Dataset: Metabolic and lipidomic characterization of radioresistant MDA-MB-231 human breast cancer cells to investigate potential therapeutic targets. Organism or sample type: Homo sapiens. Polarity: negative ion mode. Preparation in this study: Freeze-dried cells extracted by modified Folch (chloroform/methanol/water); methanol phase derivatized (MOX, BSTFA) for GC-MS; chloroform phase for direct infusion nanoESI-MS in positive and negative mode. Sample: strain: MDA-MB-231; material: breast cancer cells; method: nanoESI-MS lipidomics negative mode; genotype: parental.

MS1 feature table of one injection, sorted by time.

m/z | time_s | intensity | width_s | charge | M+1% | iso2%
811.5 | 83 | 2.2e3 | 2 | - | - | -
611.2 | 84 | 5.0e3 | 9 | - | - | -
784.0 | 84 | 3.8e3 | 3 | - | - | -
775.6 | 84 | 3.0e3 | 6 | - | - | -
776.6 | 84 | 2.7e3 | 6 | - | - | -
657.1 | 84 | 2.2e3 | 3 | - | - | -
548.6 | 84 | 2.1e3 | 6 | - | - | -
789.7 | 84 | 5.0e3 | 2 | - | - | -
612.5 | 84 | 4.9e3 | 8 | - | - | -
616.5 | 84 | 3.9e3 | 2 | - | - | -
766.5 | 84 | 2.5e3 | 8 | - | - | -
533.1 | 84 | 2.4e3 | 7 | - | - | -
638.1 | 84 | 2.4e3 | 8 | - | - | -
1064.5 | 84 | 2.3e3 | 6 | - | - | -
830.8 | 84 | 2.1e3 | 5 | - | - | -
634.8 | 84 | 2.1e3 | 2 | - | - | -
580.1 | 84 | 3.9e3 | 11 | - | - | -
812.3 | 84 | 2.7e3 | 4 | - | - | -
722.6 | 84 | 2.6e3 | 3 | 1 | 61 | -
837.5 | 84 | 2.4e3 | 2 | - | - | -
834.9 | 84 | 2.3e3 | 2 | - | - | -
1110.7 | 84 | 2.2e3 | 1 | - | - | -
509.3 | 84 | 5.4e3 | 2 | - | - | -
509.1 | 84 | 5.2e3 | 5 | - | - | -
1013.6 | 84 | 2.6e3 | 3 | - | - | -
782.3 | 84 | 2.2e3 | 1 | - | - | -
613.9 | 84 | 3.0e3 | 6 | - | - | -
1064.4 | 84 | 2.5e3 | 1 | - | - | -
620.5 | 84 | 2.3e3 | 3 | - | - | -
774.8 | 84 | 2.1e3 | 3 | - | - | -
615.6 | 85 | 4.1e3 | 3 | - | - | -
512.1 | 85 | 2.4e3 | 10 | - | - | -
614.4 | 85 | 2.3e3 | 1 | - | - | -
864.6 | 85 | 3.8e3 | 13 | - | - | -
642.0 | 85 | 2.6e3 | 7 | 1 | 48 | -
599.1 | 85 | 2.2e3 | 6 | - | - | -
578.1 | 85 | 5.0e3 | 7 | - | - | -
835.7 | 85 | 5.5e3 | 3 | - | - | -
791.4 | 85 | 3.4e3 | 8 | - | - | -
1038.5 | 85 | 3.0e3 | 6 | - | - | -
